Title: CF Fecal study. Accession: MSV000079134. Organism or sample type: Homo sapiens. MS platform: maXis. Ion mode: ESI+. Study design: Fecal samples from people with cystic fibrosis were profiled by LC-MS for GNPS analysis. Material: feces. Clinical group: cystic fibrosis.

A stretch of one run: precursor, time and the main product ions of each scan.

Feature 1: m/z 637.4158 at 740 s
Ion m/z	124.0793	133.0855	146.0635	149.0960	177.1124	249.1127	293.1374	513.3956	540.9872	629.4203	629.7559	635.0935	635.4313	635.7629
I(rel)	46	60	49	71	59	43	44	36	35	54	66	52	100	46

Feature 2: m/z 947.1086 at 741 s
Ion m/z	133.0853	149.0961	155.0994	177.1109	221.1383	293.1393	513.3960	514.3938	557.4211	558.4269	943.6275	944.1266	944.6313	945.1364
I(rel)	27	18	11	26	13	12	19	8	24	20	83	100	57	38

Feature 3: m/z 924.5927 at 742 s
Ion m/z	133.0856	149.0958	177.1115	221.1375	249.1116	293.1388	513.3911	514.3944	557.4179	558.4244	921.6125	922.1166	922.6160	924.6003
I(rel)	22	12	21	11	6	6	17	8	22	9	100	85	65	11

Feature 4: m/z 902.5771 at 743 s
Ion m/z	133.0852	149.0959	177.1113	221.1368	249.1107	293.1376	513.3918	514.3969	557.4185	558.4227	899.6005	900.1031	900.6032	902.5807
I(rel)	24	17	24	6	8	9	13	7	21	9	100	83	62	16

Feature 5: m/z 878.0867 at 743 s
Ion m/z	124.0803	133.0843	146.0935	149.0950	175.0963	177.1109	221.1374	249.1121	293.1375	513.3928	514.3936	557.4186	558.4199	878.0897
I(rel)	8	38	7	20	8	34	17	11	17	26	11	28	16	100

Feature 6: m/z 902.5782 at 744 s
Ion m/z	133.0854	149.0953	177.1117	199.1242	221.1367	249.1122	293.1370	513.3925	557.4186	558.4185	899.5997	900.1026	900.6024	902.5798
I(rel)	26	17	31	9	10	9	9	23	36	10	100	98	70	13

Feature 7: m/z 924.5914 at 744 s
Ion m/z	133.0850	149.0956	177.1115	221.1361	249.1117	293.1367	513.3947	514.3983	557.4184	558.4210	921.6143	922.1144	922.6155	924.5864
I(rel)	43	17	37	17	16	14	24	13	28	14	81	100	67	12

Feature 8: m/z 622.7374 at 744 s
Ion m/z	133.0854	146.0639	149.0953	177.1111	249.1106	293.1375	513.3922	525.9771	526.3093	614.7460	615.0739	620.4182	620.7535	621.0824
I(rel)	89	67	66	55	61	100	63	52	63	50	55	68	93	64

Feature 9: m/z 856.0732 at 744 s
Ion m/z	133.0857	149.0954	155.0970	177.1118	199.1267	221.1386	249.1102	279.1170	279.2129	293.1364	513.3907	557.4200	558.4184	856.0748
I(rel)	66	21	12	29	8	11	17	8	9	19	26	35	13	100

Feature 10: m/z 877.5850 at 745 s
Ion m/z	133.0855	149.0956	155.0986	177.1114	199.1234	221.1366	249.1114	279.2125	293.1375	513.3930	514.3941	557.4188	558.4229	877.5862
I(rel)	31	11	6	23	7	9	7	5	9	13	6	18	10	100

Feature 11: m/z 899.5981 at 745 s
Ion m/z	133.0852	149.0958	155.0977	177.1115	199.1234	221.1379	243.1507	249.1108	293.1378	513.3938	514.3949	557.4166	558.4214	899.5986
I(rel)	25	13	8	24	6	9	5	8	9	13	7	20	11	100

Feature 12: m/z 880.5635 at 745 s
Ion m/z	133.0853	149.0953	155.0980	177.1111	221.1378	249.1114	293.1371	513.3915	557.4193	558.4219	877.5852	878.0882	878.5886	880.5642
I(rel)	20	11	6	17	9	6	6	10	17	9	100	78	57	14

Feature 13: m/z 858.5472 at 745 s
Ion m/z	133.0849	149.0949	155.0975	177.1114	221.1360	249.1122	293.1366	513.3914	557.4178	558.4224	855.5707	856.0754	856.5756	858.5500
I(rel)	27	18	8	21	11	10	12	16	22	9	100	87	53	10

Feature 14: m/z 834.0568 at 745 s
Ion m/z	133.0847	144.0743	149.0952	175.0957	177.1101	221.1341	249.1112	293.1378	294.1387	513.3921	557.4205	558.4133	825.5426	834.0583
I(rel)	53	11	24	9	40	12	18	21	9	18	22	19	13	100

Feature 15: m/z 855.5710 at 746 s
Ion m/z	133.0857	149.0952	155.0970	175.0955	177.1110	199.1233	221.1375	249.1106	293.1375	513.3934	514.3952	557.4181	558.4227	855.5723
I(rel)	33	15	6	4	27	8	11	9	14	17	6	24	9	100

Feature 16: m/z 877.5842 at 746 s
Ion m/z	133.0851	149.0943	155.0970	177.1109	199.1238	221.1365	249.1107	293.1370	309.1887	513.3903	514.3937	557.4170	558.4211	877.5853
I(rel)	26	11	6	22	4	8	8	9	3	14	6	18	7	100

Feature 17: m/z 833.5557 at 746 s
Ion m/z	133.0847	149.0949	155.0968	177.1117	199.1236	221.1371	249.1100	293.1370	513.3929	514.3958	557.4176	558.4191	825.0413	833.5577
I(rel)	27	14	7	18	4	8	8	9	16	4	18	7	4	100

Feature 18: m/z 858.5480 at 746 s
Ion m/z	133.0854	149.0948	177.1112	221.1378	249.1111	293.1371	513.3907	514.3956	557.4176	558.4210	855.5716	856.0734	856.5743	858.5494
I(rel)	22	14	19	8	7	9	12	6	16	8	100	91	71	14

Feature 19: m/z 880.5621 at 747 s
Ion m/z	133.0849	149.0946	177.1116	221.1366	249.1093	293.1366	513.3901	514.3936	557.4175	558.4201	877.5836	878.0864	878.5872	880.5639
I(rel)	23	16	26	8	8	8	14	6	22	9	100	91	52	16

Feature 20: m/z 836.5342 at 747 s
Ion m/z	133.0847	149.0947	155.0975	177.1105	221.1366	249.1099	293.1375	513.3901	557.4160	558.4172	833.5574	834.0599	834.5613	836.5359
I(rel)	25	14	9	25	9	8	10	12	21	10	100	99	59	14

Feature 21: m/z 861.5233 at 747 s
Ion m/z	133.0849	144.0748	149.0961	166.0883	188.1007	513.3895	557.4160	857.0703	857.5799	858.0460	858.5505	859.0471	859.5566	861.5278
I(rel)	13	11	12	15	14	13	14	21	22	46	100	43	17	17

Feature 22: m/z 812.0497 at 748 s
Ion m/z	99.0429	133.0861	149.0961	155.1003	177.1118	199.1251	221.1376	249.1131	293.1379	513.3909	514.3948	557.4196	558.4234	812.0495
I(rel)	6	23	18	8	25	5	11	11	11	14	4	17	10	100

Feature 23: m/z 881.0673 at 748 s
Ion m/z	133.0857	149.0962	155.0983	177.1115	221.1368	293.1379	513.3937	557.4205	558.4223	877.5903	878.0903	878.5927	879.0922	881.0673
I(rel)	26	17	10	26	10	9	18	29	14	76	100	54	38	13

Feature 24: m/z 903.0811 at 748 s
Ion m/z	133.0858	149.0965	177.1114	199.1234	221.1401	293.1378	513.3908	514.4025	557.4203	558.4202	899.5989	900.1072	900.6053	901.1054
I(rel)	35	21	39	11	18	14	19	11	31	20	53	100	53	32

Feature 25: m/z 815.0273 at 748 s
Ion m/z	133.0860	149.0960	177.1118	221.1378	249.1123	293.1382	513.3923	557.4201	558.4235	811.5496	812.0524	812.5524	813.0521	815.0330
I(rel)	23	24	22	10	12	12	13	19	9	87	100	60	25	11

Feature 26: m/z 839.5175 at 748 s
Ion m/z	144.0772	149.0956	166.0896	177.1118	293.1395	513.3929	557.4213	835.0613	835.5681	836.0400	836.5413	837.0428	837.5453	839.5186
I(rel)	10	18	10	12	10	12	14	15	12	67	100	42	21	20

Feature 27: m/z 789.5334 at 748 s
Ion m/z	124.0816	133.0856	149.0948	155.1015	177.1108	221.1363	249.1098	293.1375	513.3945	557.4223	558.4250	565.8290	781.0316	789.5339
I(rel)	6	32	18	8	22	11	9	10	16	15	10	6	6	100

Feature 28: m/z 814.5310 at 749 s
Ion m/z	133.0869	149.0969	155.1002	177.1132	221.1390	249.1145	293.1403	513.3979	557.4244	558.4265	811.5554	812.0572	812.5580	814.5322
I(rel)	24	19	6	19	7	9	11	12	19	6	93	100	63	18

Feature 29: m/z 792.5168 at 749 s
Ion m/z	133.0858	144.0766	149.0972	155.0990	177.1128	221.1392	249.1133	293.1395	513.3959	557.4207	789.5399	790.0427	790.5416	792.5178
I(rel)	19	5	18	6	17	5	9	11	11	14	70	100	55	14

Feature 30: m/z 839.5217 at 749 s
Ion m/z	133.0855	144.0765	149.0972	166.0898	188.1032	293.1408	557.4208	835.0698	835.5739	836.0455	836.5461	837.0455	837.5482	839.5222
I(rel)	13	18	21	13	9	13	11	16	15	70	100	56	27	15

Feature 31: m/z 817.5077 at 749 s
Ion m/z	133.0866	144.0769	149.0957	166.0900	188.1031	513.3940	557.4227	813.0558	813.5546	814.0289	814.5316	815.0354	815.5321	817.5129
I(rel)	13	12	16	16	11	11	15	15	17	96	100	58	28	38

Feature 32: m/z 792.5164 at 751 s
Ion m/z	133.0866	149.0970	155.0985	177.1124	249.1132	293.1399	513.3962	557.4227	558.4265	781.5255	789.5400	790.0417	790.5419	792.5177
I(rel)	23	21	5	16	11	13	10	14	6	6	85	100	59	15

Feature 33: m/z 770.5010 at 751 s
Ion m/z	133.0860	149.0960	166.0910	177.1119	249.1124	293.1395	513.3960	557.4240	558.4261	759.5139	767.5246	768.0259	768.5270	770.5016
I(rel)	24	16	5	16	10	10	14	13	6	8	71	100	54	14

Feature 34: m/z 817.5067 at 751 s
Ion m/z	144.0765	149.0964	166.0889	249.1126	293.1385	513.3943	557.4238	813.0534	813.5516	814.0286	814.5295	815.0320	815.5306	817.5082
I(rel)	18	17	17	13	12	15	16	15	17	90	100	39	22	29

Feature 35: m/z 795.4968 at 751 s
Ion m/z	133.0843	144.0770	149.0954	166.0889	249.1112	293.1400	513.3937	557.4203	791.5411	792.0175	792.5149	793.0168	793.5219	795.4949
I(rel)	11	14	22	21	12	10	9	12	14	100	79	61	27	27

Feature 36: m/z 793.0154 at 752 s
Ion m/z	133.0860	149.0961	177.1124	221.1378	249.1122	293.1389	513.3944	557.4211	558.4250	789.5381	790.0398	790.5412	791.0404	793.0178
I(rel)	24	24	19	6	11	13	13	16	7	100	98	79	26	11

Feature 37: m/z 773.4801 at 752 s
Ion m/z	133.0848	144.0753	149.0957	166.0888	177.1117	188.1016	513.3933	557.4172	769.5294	770.0035	770.5027	771.0031	771.5040	773.4775
I(rel)	13	17	22	20	12	11	15	14	15	100	87	58	29	26

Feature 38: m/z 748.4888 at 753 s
Ion m/z	133.0855	149.0958	155.0982	177.1118	221.1373	249.1128	293.1365	513.3932	557.4216	737.4974	745.5093	746.0120	746.5117	748.4908
I(rel)	33	26	7	17	8	16	14	15	14	10	80	100	54	18

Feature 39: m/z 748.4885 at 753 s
Ion m/z	133.0858	149.0964	177.1119	221.1371	249.1122	293.1386	513.3943	557.4194	736.9960	737.4995	745.5098	746.0131	746.5125	748.4908
I(rel)	19	25	14	6	12	13	9	11	7	11	76	100	50	13

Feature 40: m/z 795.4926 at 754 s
Ion m/z	133.0873	144.0768	149.0965	166.0896	188.1012	249.1107	293.1389	513.3967	557.4172	792.0157	792.5154	793.0128	793.5140	795.4922
I(rel)	11	19	16	17	10	13	12	11	14	74	100	56	23	32

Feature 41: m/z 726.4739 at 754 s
Ion m/z	133.0857	149.0952	177.1114	249.1118	293.1385	499.7843	513.3946	557.4181	558.4241	715.4806	723.4940	723.9966	724.4998	726.4739
I(rel)	29	25	16	13	17	9	7	10	9	11	64	100	47	17

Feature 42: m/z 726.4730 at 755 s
Ion m/z	133.0859	149.0963	177.1121	249.1121	293.1384	513.3942	557.4197	714.9803	715.4825	715.9835	723.4962	723.9991	724.4993	726.4739
I(rel)	15	21	13	9	11	8	7	9	10	6	51	100	42	12

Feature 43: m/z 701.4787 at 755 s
Ion m/z	133.0849	149.0955	177.1101	221.1347	249.1098	264.2664	293.1390	513.3947	557.4254	682.5613	692.9652	693.4698	693.9677	701.4815
I(rel)	16	34	29	11	27	14	23	15	13	12	16	21	10	100

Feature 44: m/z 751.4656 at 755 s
Ion m/z	133.0846	144.0754	149.0954	166.0894	177.1110	249.1126	293.1372	513.3935	747.5128	747.9866	748.4862	748.9874	749.4901	751.4655
I(rel)	9	20	20	9	13	14	11	9	14	88	100	85	26	36

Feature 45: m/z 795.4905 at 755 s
Ion m/z	133.0875	144.0750	149.0941	166.0877	177.1121	249.1090	293.1352	728.4546	728.9498	792.0168	792.5116	793.0135	793.5232	795.4977
I(rel)	22	27	25	17	22	22	23	30	21	79	100	82	22	24

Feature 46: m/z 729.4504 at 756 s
Ion m/z	133.0851	144.0753	149.0952	150.0989	188.1038	249.1120	293.1382	717.4561	725.4989	725.9733	726.4730	726.9761	727.4736	729.4499
I(rel)	10	22	24	11	12	16	14	11	12	91	100	72	31	35

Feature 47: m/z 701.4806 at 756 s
Ion m/z	133.0858	149.0956	155.0971	177.1121	249.1111	293.1379	477.7754	513.3910	557.4169	558.4216	692.9689	693.4689	693.9731	701.4825
I(rel)	18	24	5	14	11	12	4	8	8	5	14	12	6	100

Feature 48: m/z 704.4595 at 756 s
Ion m/z	133.0855	149.0953	177.1105	249.1105	293.1372	513.3922	557.4182	692.9666	693.4695	693.9699	701.4821	701.9838	702.4846	704.4595
I(rel)	22	31	15	15	15	11	9	14	21	8	70	100	43	20

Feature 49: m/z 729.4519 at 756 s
Ion m/z	133.0844	144.0766	149.0956	166.0891	177.1103	249.1127	293.1378	717.4553	725.4953	725.9732	726.4739	726.9752	727.4733	729.4523
I(rel)	10	19	34	13	10	16	11	9	13	100	79	67	32	38

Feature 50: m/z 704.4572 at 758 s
Ion m/z	133.0855	149.0956	177.1109	249.1112	293.1377	513.3914	557.4186	692.9644	693.4658	693.9702	701.4807	701.9815	702.4825	704.4575
I(rel)	26	32	19	18	18	11	12	13	17	8	74	100	47	15

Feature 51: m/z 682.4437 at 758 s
Ion m/z	133.0843	149.0950	177.1107	249.1089	293.1370	513.3929	557.4169	670.9523	671.4523	671.9562	679.4644	679.9656	680.4684	682.4420
I(rel)	25	37	16	22	16	12	13	14	22	9	100	71	42	21

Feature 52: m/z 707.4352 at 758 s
Ion m/z	144.0744	149.0947	166.0879	177.1087	249.1097	293.1358	513.3904	695.4404	703.4913	703.9581	704.4585	704.9590	705.4596	707.4351
I(rel)	30	29	15	14	26	27	11	19	13	98	99	100	45	48

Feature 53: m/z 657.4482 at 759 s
Ion m/z	133.0840	149.0932	177.1090	221.1306	247.0939	249.1086	279.1168	293.1347	433.7471	513.3880	648.9354	649.4365	649.9384	657.4484
I(rel)	23	34	11	6	6	18	6	17	14	12	36	24	13	100

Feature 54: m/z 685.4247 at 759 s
Ion m/z	99.0442	133.0862	149.0945	249.1093	293.1353	513.3853	557.4135	673.9314	674.4259	681.9404	682.4396	682.9420	683.4429	685.4222
I(rel)	24	32	63	21	26	27	22	25	26	63	100	53	20	93

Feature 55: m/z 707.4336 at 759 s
Ion m/z	133.0834	144.0764	149.0946	166.0884	177.1120	293.1333	513.3862	695.4460	695.9429	703.9532	704.4542	704.9548	705.4561	707.4330
I(rel)	11	22	31	12	11	13	13	20	12	97	100	55	37	30

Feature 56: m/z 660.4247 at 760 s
Ion m/z	133.0840	149.0951	177.1106	249.1093	293.1346	433.7470	513.3877	648.9330	649.4368	649.9370	657.4491	657.9503	658.4528	660.4310
I(rel)	77	95	40	51	56	15	23	40	38	17	100	76	49	20

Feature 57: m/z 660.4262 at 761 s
Ion m/z	133.0836	149.0936	177.1091	249.1081	293.1342	433.7462	513.3887	648.9346	649.4362	649.9350	657.4483	657.9492	658.4492	660.4259
I(rel)	23	36	16	18	14	9	14	32	23	13	100	60	42	17

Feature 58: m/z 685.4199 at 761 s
Ion m/z	133.0865	149.0935	166.0849	177.1098	188.0989	249.1090	293.1345	513.3855	674.4305	681.9349	682.4380	682.9443	683.4426	685.4232
I(rel)	16	43	12	16	13	23	12	17	12	100	91	66	21	86

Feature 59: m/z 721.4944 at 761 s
Ion m/z	99.0425	133.0835	149.0939	177.1084	249.1089	293.1345	499.7837	500.2828	513.3864	514.3895	557.4095	714.9736	715.4742	715.9804
I(rel)	23	45	100	31	35	30	33	17	51	17	44	49	49	19

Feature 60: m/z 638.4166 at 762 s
Ion m/z	133.0845	149.0944	177.1102	249.1103	293.1369	411.7354	513.3910	626.9255	627.4268	627.9291	635.4387	635.9406	636.4410	638.4209
I(rel)	25	45	18	19	28	15	21	38	31	18	100	45	44	21

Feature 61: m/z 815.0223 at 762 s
Ion m/z	133.0843	144.0754	149.0941	177.1100	249.1104	293.1373	513.3918	557.4155	558.4212	803.0230	811.5416	812.0436	812.5463	813.0428
I(rel)	38	13	19	30	24	17	26	25	12	13	93	100	55	27

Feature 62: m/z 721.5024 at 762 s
Ion m/z	124.0796	133.0849	146.0640	149.0952	177.1109	249.1100	293.1366	499.7873	500.2917	513.3912	557.4146	714.9769	715.4797	715.9857
I(rel)	19	49	29	100	26	23	49	34	31	74	48	72	51	26

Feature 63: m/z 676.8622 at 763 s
Ion m/z	99.0434	102.0661	133.0855	149.0954	177.1107	249.1099	293.1371	455.7632	495.2646	513.3904	514.3940	557.4160	670.9512	671.4537
I(rel)	22	14	48	100	14	21	26	17	18	31	12	15	28	21

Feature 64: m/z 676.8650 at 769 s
Ion m/z	99.0439	133.0860	145.0514	149.0973	249.1145	293.1370	317.7047	455.7654	513.3937	514.3954	557.4236	663.4495	670.9549	671.4558
I(rel)	28	35	30	71	39	28	28	43	61	34	26	41	100	36

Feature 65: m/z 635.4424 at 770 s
Ion m/z	124.0797	133.0864	146.0669	149.0956	158.9647	177.1128	249.1126	293.1364	412.2481	513.3895	626.9253	627.4303	627.9287	635.4418
I(rel)	19	74	17	62	19	39	40	29	22	29	74	46	21	100
